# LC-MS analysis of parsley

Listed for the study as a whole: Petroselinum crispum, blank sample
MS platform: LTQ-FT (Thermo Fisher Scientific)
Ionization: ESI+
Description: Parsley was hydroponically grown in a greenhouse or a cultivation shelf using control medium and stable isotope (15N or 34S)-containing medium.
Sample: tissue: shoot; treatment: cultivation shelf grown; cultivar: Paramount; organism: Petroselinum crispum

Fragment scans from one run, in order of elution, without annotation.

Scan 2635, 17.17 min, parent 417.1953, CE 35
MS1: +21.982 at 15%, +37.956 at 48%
301.3673 (48), 321.2206 (33), 328.8847 (42), 349.7119 (39), 357.4126 (31), 359.2157 (28), 397.0346 (64), 398.6945 (79), 399.3691 (100), 407.7946 (48)

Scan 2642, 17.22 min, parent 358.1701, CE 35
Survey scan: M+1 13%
114.9541 (5), 178.8819 (3), 208.8489 (13), 258.2540 (16), 259.0127 (25), 294.3557 (23), 295.0626 (100), 340.0378 (6), 340.7194 (54)

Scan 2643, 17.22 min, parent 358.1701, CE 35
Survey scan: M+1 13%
126.9451 (5), 180.0834 (5), 198.0182 (4), 288.9494 (13), 297.0696 (7), 306.9545 (8), 323.9949 (11), 324.8152 (100), 342.1935 (9), 342.9185 (64)

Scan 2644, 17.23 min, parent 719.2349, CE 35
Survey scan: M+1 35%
345.1613 (15), 363.0510 (44), 492.9321 (76), 510.9451 (19), 557.2929 (31), 584.9203 (53), 587.3243 (100), 618.8238 (27), 621.2415 (20), 629.0762 (38)

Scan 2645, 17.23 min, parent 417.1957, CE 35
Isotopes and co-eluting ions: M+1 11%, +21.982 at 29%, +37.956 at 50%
255.1446 (71), 281.1684 (24), 301.9937 (34), 312.2246 (50), 335.1225 (41), 371.3242 (20), 380.9330 (41), 395.4350 (24), 399.2542 (100), 400.2605 (20)

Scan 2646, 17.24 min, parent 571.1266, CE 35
363.0169 (17), 379.2825 (20), 384.0806 (10), 385.3859 (10), 393.9807 (9), 395.2041 (100), 409.1036 (9), 437.1867 (9), 439.3673 (9), 553.0558 (29)

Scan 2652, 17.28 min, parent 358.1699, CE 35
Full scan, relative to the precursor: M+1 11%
114.9009 (8), 150.0182 (3), 208.8872 (14), 258.1290 (14), 258.8408 (26), 294.3419 (26), 295.0531 (100), 338.8225 (3), 339.8959 (10), 340.7762 (52)

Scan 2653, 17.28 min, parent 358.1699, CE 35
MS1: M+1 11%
126.9802 (4), 198.2020 (4), 289.0874 (12), 294.2041 (6), 296.1509 (6), 296.9867 (6), 306.8554 (14), 324.0720 (8), 324.9183 (100), 342.7725 (68)

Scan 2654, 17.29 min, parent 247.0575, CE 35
161.0105 (5), 172.1079 (4), 175.0161 (7), 187.1552 (4), 201.0235 (25), 204.9937 (5), 216.9887 (4), 218.8794 (7), 228.9855 (100), 232.1334 (25)

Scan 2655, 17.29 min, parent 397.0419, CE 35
249.0430 (44), 261.0488 (48), 262.9313 (61), 273.0043 (13), 280.8865 (41), 306.8298 (100), 309.0273 (12), 335.1109 (60), 351.0047 (53), 378.9646 (84)

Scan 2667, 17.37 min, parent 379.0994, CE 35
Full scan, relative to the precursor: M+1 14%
180.8852 (37), 230.8421 (22), 274.0681 (28), 276.9015 (26), 306.7648 (20), 317.3021 (31), 319.1756 (27), 323.3107 (18), 335.0964 (24), 361.1368 (100)

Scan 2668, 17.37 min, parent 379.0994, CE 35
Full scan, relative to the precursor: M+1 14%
130.0369 (6), 201.0534 (33), 218.9980 (29), 247.1430 (14), 290.9407 (13), 319.0213 (24), 320.7935 (6), 336.9931 (8), 345.1205 (17), 363.0478 (100)

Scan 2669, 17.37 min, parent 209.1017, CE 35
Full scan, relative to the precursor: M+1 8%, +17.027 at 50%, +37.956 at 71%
144.9921 (10), 162.8867 (100), 165.0981 (4), 166.9783 (8), 168.0177 (14), 172.9895 (4), 176.9884 (5), 181.0500 (12), 191.1178 (56), 192.8483 (3)

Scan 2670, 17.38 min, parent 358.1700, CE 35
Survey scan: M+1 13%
288.2780 (7), 288.9440 (16), 294.2053 (7), 296.1243 (8), 297.0583 (12), 306.7025 (13), 324.1634 (13), 324.8888 (100), 342.1140 (20), 342.9164 (72)

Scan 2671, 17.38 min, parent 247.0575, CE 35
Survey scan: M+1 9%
156.1475 (7), 172.9291 (8), 187.0484 (14), 201.0762 (42), 203.0637 (8), 205.0958 (7), 211.1003 (7), 228.2314 (24), 229.0283 (100), 231.9833 (30)

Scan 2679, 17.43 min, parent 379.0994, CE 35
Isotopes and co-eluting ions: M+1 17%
181.1508 (20), 231.0541 (32), 243.0438 (21), 274.8591 (33), 299.9902 (48), 302.9439 (27), 313.0784 (93), 318.6965 (63), 350.4078 (20), 360.9037 (100)

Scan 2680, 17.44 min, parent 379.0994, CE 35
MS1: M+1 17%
130.1192 (13), 200.9077 (24), 219.0573 (31), 275.0705 (10), 290.8553 (5), 300.1331 (6), 319.1076 (12), 321.1937 (15), 344.9983 (19), 363.1115 (100)

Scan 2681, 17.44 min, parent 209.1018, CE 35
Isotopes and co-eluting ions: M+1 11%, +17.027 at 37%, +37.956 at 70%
144.9457 (13), 149.1095 (6), 162.9448 (100), 167.1551 (7), 168.0217 (10), 176.9649 (5), 180.9642 (10), 191.0227 (41), 192.8886 (4), 193.9012 (4)

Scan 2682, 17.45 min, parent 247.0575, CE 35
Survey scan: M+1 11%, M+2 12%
168.8188 (5), 175.0380 (7), 185.0559 (6), 187.0377 (15), 201.1122 (45), 205.1605 (6), 211.1651 (5), 219.1006 (7), 228.9395 (100), 232.1662 (30)

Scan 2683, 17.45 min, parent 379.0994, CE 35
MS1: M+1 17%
230.7967 (7), 233.2038 (10), 251.1787 (32), 299.0903 (6), 319.2301 (17), 333.3645 (16), 334.2407 (6), 336.0052 (100), 360.9814 (13), 362.0903 (22)

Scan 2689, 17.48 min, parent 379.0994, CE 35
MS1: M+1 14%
129.9423 (56), 182.1072 (51), 273.1141 (58), 289.1007 (100), 312.8339 (70), 333.2360 (95), 334.1318 (63), 351.0795 (46), 360.1985 (51), 361.1203 (65)

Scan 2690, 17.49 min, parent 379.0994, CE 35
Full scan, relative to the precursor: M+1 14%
130.0916 (11), 201.0021 (37), 219.1436 (28), 274.8062 (6), 290.8598 (12), 319.2025 (16), 321.0719 (6), 337.1040 (7), 345.0566 (34), 363.1931 (100)

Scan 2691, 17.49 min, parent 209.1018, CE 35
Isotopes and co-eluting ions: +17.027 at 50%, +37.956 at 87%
135.0855 (5), 144.9314 (11), 153.1303 (5), 162.9347 (100), 167.0240 (8), 168.0508 (10), 177.0491 (6), 181.0878 (16), 191.0511 (65), 192.9722 (5)

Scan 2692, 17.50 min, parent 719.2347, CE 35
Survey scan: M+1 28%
295.1403 (46), 498.6924 (53), 529.1069 (42), 545.0106 (70), 559.0149 (65), 569.0355 (43), 587.1577 (92), 617.3290 (100), 632.3589 (99), 702.3021 (56)

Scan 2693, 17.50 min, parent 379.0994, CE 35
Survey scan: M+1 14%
246.0776 (48), 246.9010 (64), 256.1720 (48), 277.1046 (54), 288.9213 (43), 321.0836 (45), 330.8859 (32), 335.8755 (100), 351.2734 (33), 361.1989 (94)

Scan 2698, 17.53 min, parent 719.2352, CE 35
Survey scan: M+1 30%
318.7011 (52), 381.2649 (100), 427.2366 (53), 499.0741 (23), 527.2090 (45), 539.0961 (51), 545.2794 (32), 555.1335 (28), 677.4547 (22), 702.8638 (63)

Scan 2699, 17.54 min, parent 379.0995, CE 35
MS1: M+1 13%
205.9730 (13), 243.0779 (14), 247.0117 (31), 251.2420 (14), 262.9944 (13), 305.2313 (21), 313.3015 (25), 336.1011 (100), 361.0746 (20), 362.0381 (22)

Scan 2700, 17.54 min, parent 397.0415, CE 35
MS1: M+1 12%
248.9796 (45), 261.0457 (42), 263.0112 (55), 273.0201 (10), 280.9279 (42), 306.8593 (100), 309.1151 (9), 335.0986 (57), 351.0330 (40), 378.9828 (71)

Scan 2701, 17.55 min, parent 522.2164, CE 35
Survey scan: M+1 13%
164.9894 (17), 182.0884 (100), 314.1301 (4)

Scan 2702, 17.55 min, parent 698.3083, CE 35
364.9919 (65), 505.9377 (100), 552.0309 (41), 563.4140 (16), 566.0806 (15), 607.6141 (38), 679.8428 (15), 680.9466 (29)

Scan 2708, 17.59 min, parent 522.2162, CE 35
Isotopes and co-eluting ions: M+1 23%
165.0484 (20), 181.9960 (100)

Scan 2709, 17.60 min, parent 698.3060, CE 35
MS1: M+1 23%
338.9206 (30), 353.1399 (66), 467.6986 (49), 490.4050 (90), 526.9926 (100), 536.0654 (90), 565.9692 (55), 654.3851 (92)

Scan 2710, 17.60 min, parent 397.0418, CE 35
249.0313 (40), 260.9440 (45), 262.9738 (60), 272.8917 (11), 280.8616 (42), 306.9125 (100), 309.1267 (10), 335.0645 (58), 351.0687 (51), 378.9702 (78)

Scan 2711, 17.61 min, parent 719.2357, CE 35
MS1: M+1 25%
381.0988 (100), 396.1080 (23), 499.3371 (41), 516.0808 (20), 559.1019 (15), 622.9174 (18), 626.3134 (89), 635.4530 (14), 703.0671 (46)

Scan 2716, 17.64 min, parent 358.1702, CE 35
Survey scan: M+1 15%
114.9359 (5), 208.9924 (10), 226.0511 (3), 258.8260 (32), 294.8450 (100), 340.0245 (14), 340.8715 (40)

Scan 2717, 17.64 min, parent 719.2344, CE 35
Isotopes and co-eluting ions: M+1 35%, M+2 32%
409.3772 (31), 419.2205 (46), 423.0344 (96), 477.2592 (45), 494.9987 (53), 526.9500 (100), 569.1761 (91), 585.0804 (62), 615.3813 (62)

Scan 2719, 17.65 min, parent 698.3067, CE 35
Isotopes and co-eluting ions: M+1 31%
566.0150 (34), 579.4329 (49), 654.1768 (8), 679.5466 (100)

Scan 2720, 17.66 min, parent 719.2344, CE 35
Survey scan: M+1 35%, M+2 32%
362.1671 (32), 398.1397 (23), 422.0837 (30), 544.3583 (100), 558.5263 (29), 590.1210 (32), 601.0991 (53), 630.9955 (70)

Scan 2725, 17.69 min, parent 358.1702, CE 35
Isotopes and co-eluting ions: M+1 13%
114.9012 (6), 178.8998 (4), 208.8683 (12), 257.9349 (5), 258.8595 (27), 294.8422 (100), 339.9315 (13), 340.7851 (33)

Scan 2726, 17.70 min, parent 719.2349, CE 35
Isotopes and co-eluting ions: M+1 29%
396.8970 (20), 449.0463 (100), 621.3533 (29), 672.9824 (34), 701.2519 (54), 701.9849 (44)

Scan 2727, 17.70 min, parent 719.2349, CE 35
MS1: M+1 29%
349.7785 (24), 424.9444 (37), 494.9663 (31), 511.1354 (42), 512.3634 (29), 585.8339 (26), 594.3745 (100), 600.0673 (81), 615.9296 (84), 653.8193 (94)

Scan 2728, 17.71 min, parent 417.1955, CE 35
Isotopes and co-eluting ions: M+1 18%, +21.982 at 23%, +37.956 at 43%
221.1491 (15), 328.8320 (22), 336.1427 (22), 343.8303 (12), 353.0382 (11), 354.8659 (19), 364.0651 (28), 371.0841 (47), 399.0891 (100), 400.0700 (39)

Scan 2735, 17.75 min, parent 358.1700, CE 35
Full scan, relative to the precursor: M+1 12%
114.9575 (8), 149.9713 (3), 208.8572 (13), 257.9466 (6), 258.7689 (32), 294.1630 (14), 294.9163 (100), 339.9442 (4), 340.6853 (46)

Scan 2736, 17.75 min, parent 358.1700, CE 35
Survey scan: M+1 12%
271.1917 (11), 288.8413 (24), 294.3002 (22), 297.1521 (17), 306.8505 (12), 324.2041 (22), 324.8729 (100), 341.4157 (17), 342.1792 (19), 342.8936 (93)

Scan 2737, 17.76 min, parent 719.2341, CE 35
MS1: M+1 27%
497.7219 (21), 525.3895 (58), 526.8217 (24), 529.9753 (15), 585.7608 (13), 588.8306 (100), 616.1259 (18), 645.7426 (14)

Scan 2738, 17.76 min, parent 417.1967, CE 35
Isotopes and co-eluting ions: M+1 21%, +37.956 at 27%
302.1096 (20), 310.7075 (19), 318.7010 (26), 324.9792 (43), 371.0841 (100), 380.8240 (19), 386.4209 (21), 395.0620 (19), 398.8828 (44), 399.8964 (30)

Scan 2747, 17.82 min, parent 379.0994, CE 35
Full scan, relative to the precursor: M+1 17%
181.0567 (21), 187.1494 (19), 216.0310 (21), 231.1081 (74), 267.1841 (18), 290.7764 (42), 332.2866 (19), 333.1821 (68), 351.1261 (18), 360.9793 (100)

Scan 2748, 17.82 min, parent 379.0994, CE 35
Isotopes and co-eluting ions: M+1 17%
129.9516 (14), 201.0571 (20), 219.1208 (19), 290.9897 (11), 293.0863 (11), 319.0730 (13), 321.1177 (10), 336.9344 (11), 345.0754 (23), 363.1023 (100)

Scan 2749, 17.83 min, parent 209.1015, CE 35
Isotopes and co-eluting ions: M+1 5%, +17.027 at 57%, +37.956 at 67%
144.9721 (12), 148.9992 (5), 152.9109 (5), 162.9339 (100), 167.9922 (10), 177.0492 (5), 181.0316 (11), 191.0538 (35)

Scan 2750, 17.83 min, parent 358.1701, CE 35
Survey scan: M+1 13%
180.0536 (6), 288.8102 (23), 294.1870 (21), 296.0904 (16), 296.9147 (11), 306.7101 (13), 323.9241 (8), 324.9232 (100), 341.7816 (24), 342.9295 (85)

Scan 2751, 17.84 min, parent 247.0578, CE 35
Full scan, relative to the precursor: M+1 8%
86.0766 (16), 173.0611 (5), 185.0278 (4), 186.8296 (16), 191.1081 (8), 201.0217 (43), 203.1565 (11), 205.0448 (5), 229.0920 (100), 232.0048 (32)

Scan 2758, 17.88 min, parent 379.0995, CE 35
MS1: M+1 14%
181.1809 (50), 217.1583 (25), 243.1178 (100), 247.2389 (45), 276.1523 (29), 276.9609 (26), 316.9930 (22), 327.2502 (34), 333.2000 (39), 360.6947 (65)

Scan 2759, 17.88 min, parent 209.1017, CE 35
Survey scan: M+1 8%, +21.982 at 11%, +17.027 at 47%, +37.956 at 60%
145.0174 (5), 149.0803 (3), 152.9197 (5), 162.8491 (100), 165.0434 (5), 167.1192 (9), 168.0381 (13), 173.0829 (3), 181.0854 (14), 191.1201 (40)

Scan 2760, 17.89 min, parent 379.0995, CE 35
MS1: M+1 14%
130.0153 (4), 200.9431 (26), 219.1395 (46), 251.1400 (7), 275.0064 (5), 290.7693 (18), 319.0439 (23), 335.2780 (7), 345.0884 (25), 362.9943 (100)

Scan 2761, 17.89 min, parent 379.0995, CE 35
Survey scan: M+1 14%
247.0908 (96), 251.0450 (66), 279.2611 (49), 318.0794 (42), 333.0479 (70), 333.9725 (58), 336.0801 (73), 361.1838 (100), 362.1747 (78), 370.7493 (47)

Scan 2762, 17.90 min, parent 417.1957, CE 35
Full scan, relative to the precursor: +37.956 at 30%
163.1344 (29), 170.1386 (19), 283.0658 (27), 325.1927 (34), 339.0771 (26), 371.1440 (51), 387.6720 (27), 395.1462 (20), 399.1462 (100), 400.1024 (37)

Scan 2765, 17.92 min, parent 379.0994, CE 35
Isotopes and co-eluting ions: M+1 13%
180.9328 (51), 231.1343 (31), 243.1170 (29), 247.1233 (31), 315.0735 (47), 332.1375 (46), 334.1609 (46), 335.0648 (43), 350.9745 (33), 361.3036 (100)

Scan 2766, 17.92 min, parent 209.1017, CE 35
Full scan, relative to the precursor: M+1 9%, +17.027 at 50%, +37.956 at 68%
138.9689 (4), 144.9416 (7), 149.1023 (5), 162.9393 (100), 167.0745 (7), 167.9827 (9), 177.0114 (4), 181.0826 (15), 191.0672 (36)

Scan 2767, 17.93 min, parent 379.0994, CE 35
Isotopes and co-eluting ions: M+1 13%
129.8404 (11), 200.9643 (29), 219.0903 (42), 246.8643 (8), 319.0700 (20), 321.0573 (12), 337.0315 (12), 344.4145 (8), 345.2252 (16), 363.0333 (100)

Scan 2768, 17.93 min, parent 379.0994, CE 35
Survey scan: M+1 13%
232.9433 (49), 243.0019 (42), 247.0666 (100), 251.0622 (62), 277.1521 (32), 288.8543 (33), 333.2388 (45), 336.1645 (71), 343.1620 (48), 361.0890 (60)
